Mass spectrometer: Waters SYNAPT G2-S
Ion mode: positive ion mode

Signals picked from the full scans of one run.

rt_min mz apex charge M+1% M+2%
14.38 593.362 3.8e2 - - -
14.38 243.133 3.4e2 - - -
14.41 565.331 3.8e2 - - -
14.41 664.484 3.0e2 - - -
14.41 350.257 2.9e2 - - -
14.41 679.429 2.3e2 - - -
14.44 485.315 4.7e2 - - -
14.44 285.096 4.6e2 - - -
14.44 610.202 4.4e2 - - -
14.44 226.949 3.6e2 - - -
14.44 281.101 3.4e2 - - -
14.44 179.103 3.1e2 - - -
14.46 174.933 3.9e2 - - -
14.46 225.110 3.6e2 - - -
14.46 757.572 3.3e2 - - -
14.46 284.237 2.9e2 - - -
14.46 411.317 2.8e2 - - -
14.49 694.056 4.2e2 - - -
14.49 773.548 3.9e2 - - -
14.49 146.992 3.7e2 - - -
14.52 154.111 2.7e2 - - -
14.52 309.185 2.5e2 - - -
14.60 79.990 4.4e2 - - -
14.60 272.880 3.6e2 - - -
14.60 97.946 3.4e2 - - -
14.60 213.110 2.3e2 - - -
14.64 313.906 3.7e2 - - -
14.67 125.957 3.8e2 - - -
14.79 346.138 2.0e2 - - -
14.87 261.907 2.5e2 - - -
